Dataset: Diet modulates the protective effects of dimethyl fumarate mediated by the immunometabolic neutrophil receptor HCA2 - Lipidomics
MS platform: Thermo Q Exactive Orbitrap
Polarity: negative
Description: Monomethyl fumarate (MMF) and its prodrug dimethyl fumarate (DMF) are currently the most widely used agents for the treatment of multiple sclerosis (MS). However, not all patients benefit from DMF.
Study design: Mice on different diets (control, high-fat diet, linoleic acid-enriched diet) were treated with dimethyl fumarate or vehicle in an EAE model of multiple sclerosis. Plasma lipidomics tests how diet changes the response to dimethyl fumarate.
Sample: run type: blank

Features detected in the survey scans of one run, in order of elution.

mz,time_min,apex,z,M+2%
740.895,27.79,2.4e4,-,-
963.024,27.79,2.1e4,-,-
1168.782,27.79,2.1e4,-,-
1073.813,27.79,2.1e4,-,-
855.618,27.79,1.9e4,-,-
1667.963,27.79,1.9e4,-,-
702.105,27.79,1.7e4,-,-
1060.763,27.81,1.7e4,-,-
1022.799,27.84,2.5e4,-,-
1182.723,27.84,2.3e4,-,-
634.118,27.84,2.2e4,-,-
835.857,27.84,2.1e4,-,-
768.901,27.84,2.0e4,-,-
808.882,27.84,1.9e4,-,-
1213.995,27.84,1.7e4,-,-
1422.746,27.84,1.7e4,-,-
827.048,27.84,1.6e4,-,-
908.861,27.86,2.7e4,-,-
562.899,27.86,2.1e4,-,-
1408.216,27.86,1.6e4,-,-
1134.796,27.88,2.4e4,-,-
1394.721,27.88,2.2e4,-,-
700.913,27.88,2.1e4,-,-
497.169,27.88,1.9e4,-,-
892.813,27.88,1.4e4,-,-
1446.268,27.90,2.3e4,-,-
644.903,27.93,2.1e4,-,-
1025.802,27.93,2.1e4,-,-
526.895,27.93,2.1e4,-,-
970.341,27.93,1.5e4,-,-
566.901,27.95,2.7e4,-,-
604.873,27.95,2.4e4,-,-
1052.832,27.95,2.1e4,-,-
434.894,27.95,1.8e4,-,-
1032.814,27.97,2.6e4,-,-
483.798,27.97,2.6e4,-,-
1192.756,27.97,2.4e4,-,-
845.589,27.97,2.3e4,-,-
944.856,27.97,2.2e4,-,-
923.823,27.97,2.2e4,-,-
662.418,27.97,2.1e4,-,-
581.871,27.97,2.0e4,-,-
567.856,27.97,1.9e4,-,-
729.513,27.97,1.6e4,-,-
976.848,28.00,2.5e4,-,-
1194.997,28.00,2.2e4,-,-
553.841,28.00,1.5e4,-,-
865.839,28.02,2.2e4,-,-
1107.806,28.02,2.1e4,-,-
1099.870,28.02,1.9e4,-,-
834.909,28.02,1.4e4,-,-
707.430,28.04,2.7e4,-,-
657.867,28.04,2.6e4,-,-
873.621,28.04,2.0e4,-,-
895.037,28.04,1.9e4,-,-
812.604,28.04,1.8e4,-,-
1223.025,28.04,1.8e4,-,-
924.789,28.06,2.8e4,-,-
1279.087,28.06,2.3e4,-,-
374.907,28.06,1.9e4,-,-
672.862,28.06,1.8e4,-,-
788.815,28.06,1.4e4,-,-
701.482,28.09,2.1e4,-,-
297.153,28.09,2.1e4,-,-
869.851,28.09,2.1e4,-,-
918.891,28.09,2.0e4,-,-
566.130,28.09,1.8e4,-,-
1218.787,28.11,2.5e4,-,-
1462.703,28.11,2.0e4,-,-
519.150,28.11,1.9e4,-,-
311.202,28.11,1.7e4,-,-
353.201,28.11,1.6e4,-,-
1105.814,28.13,2.7e4,-,-
1174.787,28.13,2.2e4,-,-
767.362,28.13,1.7e4,-,-
928.681,28.15,2.2e4,-,-
632.925,28.15,1.9e4,-,-
746.512,28.15,1.8e4,-,-
774.543,28.15,1.7e4,-,-
715.118,28.15,1.5e4,-,-
770.863,28.15,1.4e4,-,-
854.807,28.17,2.1e4,-,-
1126.756,28.17,2.1e4,-,-
1324.118,28.17,1.9e4,-,-
1554.743,28.17,1.8e4,-,-
1051.775,28.17,1.7e4,-,-
838.081,28.17,1.7e4,-,-
670.732,28.17,1.7e4,-,-
767.869,28.20,2.7e4,-,-
991.811,28.20,2.7e4,-,-
983.790,28.20,2.6e4,-,-
1380.180,28.20,2.5e4,-,-
692.875,28.20,2.3e4,-,-
903.845,28.20,2.2e4,-,-
1191.765,28.20,2.2e4,-,-
662.418,28.20,1.7e4,-,-
1100.800,28.22,2.5e4,-,-
1147.818,28.22,2.4e4,-,-
669.369,28.22,2.1e4,-,-
956.711,28.22,2.0e4,-,-
1217.779,28.24,2.6e4,-,-
993.808,28.24,1.9e4,-,-
1476.726,28.24,1.9e4,-,-
1361.176,28.26,2.5e4,-,-
528.817,28.26,1.7e4,-,-
1192.757,28.29,2.6e4,-,-
1966.937,28.29,2.1e4,-,-
1120.819,28.29,2.0e4,-,-
1060.760,28.29,1.9e4,-,-
1274.755,28.29,1.8e4,-,-
1112.741,28.29,1.7e4,-,-
633.789,28.31,2.0e4,-,-
1163.805,28.31,1.9e4,-,-
938.709,28.31,1.5e4,-,-
1071.825,28.34,2.5e4,-,-
702.877,28.36,2.5e4,-,-
1446.269,28.36,2.2e4,-,-
581.872,28.36,2.2e4,-,-
306.919,28.36,1.7e4,-,-
896.838,28.38,2.2e4,-,-
935.798,28.38,2.0e4,-,-
497.168,28.38,1.9e4,-,-
564.938,28.38,1.4e4,-,-
1059.798,28.40,2.7e4,-,-
801.863,28.40,2.1e4,-,-
704.898,28.40,1.6e4,-,-
1138.928,28.40,1.6e4,-,-
1269.774,28.40,1.5e4,-,-
1223.025,28.43,2.7e4,-,-
915.801,28.43,2.6e4,-,-
818.554,28.43,2.2e4,-,-
867.812,28.43,1.9e4,-,-
944.662,28.43,1.5e4,-,-
1966.937,28.45,2.7e4,-,-
673.745,28.45,2.4e4,-,-
966.740,28.45,2.2e4,-,-
1099.868,28.45,2.1e4,-,-
784.573,28.45,2.0e4,-,-
575.864,28.45,1.9e4,-,-
746.513,28.45,1.7e4,-,-
527.873,28.45,1.6e4,-,-
435.895,28.45,1.5e4,-,-
821.499,28.47,2.3e4,-,-
918.891,28.47,2.3e4,-,-
1269.054,28.47,2.1e4,-,-
1202.787,28.47,2.0e4,-,-
752.461,28.47,2.0e4,-,-
960.800,28.47,1.9e4,-,-
856.802,28.47,1.8e4,-,-
827.049,28.47,1.7e4,-,-
1156.928,28.49,2.8e4,-,-
1109.899,28.49,2.3e4,-,-
959.712,28.49,1.8e4,-,-
374.907,28.49,1.5e4,-,-
1150.801,28.52,2.8e4,-,-
1296.805,28.52,2.7e4,-,-
928.681,28.52,2.5e4,-,-
604.920,28.52,2.3e4,-,-
766.921,28.52,2.0e4,-,-
834.558,28.52,1.9e4,-,-
855.617,28.52,1.8e4,-,-
774.544,28.52,1.8e4,-,-
780.492,28.52,1.7e4,-,-
821.842,28.54,2.6e4,-,-
1147.819,28.54,2.4e4,-,-
956.711,28.54,2.3e4,-,-
1194.997,28.54,1.8e4,-,-
916.631,28.54,1.7e4,-,-
835.857,28.56,2.2e4,-,-
821.897,28.56,1.8e4,-,-
906.069,28.56,1.7e4,-,-
876.827,28.56,1.7e4,-,-
378.154,28.56,1.6e4,-,-
1070.796,28.58,2.7e4,-,-
1408.737,28.58,2.6e4,-,-
701.446,28.58,1.9e4,-,-
340.204,28.58,1.6e4,-,-
1036.811,28.58,1.6e4,-,-
672.907,28.60,1.9e4,-,-
993.806,28.60,1.6e4,-,-
1206.772,28.63,2.7e4,-,-
1100.800,28.63,2.6e4,-,-
1217.780,28.63,2.6e4,1,-
933.828,28.63,2.3e4,-,-
526.895,28.63,2.0e4,-,-
700.913,28.63,1.7e4,-,-
265.148,28.63,1.6e4,-,-
834.910,28.63,1.3e4,-,-
882.646,28.68,2.8e4,-,-
556.817,28.68,2.6e4,-,-
1180.727,28.68,2.2e4,-,-
1262.735,28.68,1.9e4,-,-
507.876,28.68,1.6e4,-,-
1201.788,28.70,2.4e4,-,-
1071.822,28.70,2.4e4,-,-
1260.743,28.70,2.0e4,-,-
1137.788,28.70,2.0e4,-,-
480.955,28.72,2.2e4,-,-
1285.765,28.72,1.6e4,-,-
1042.807,28.74,2.7e4,-,-
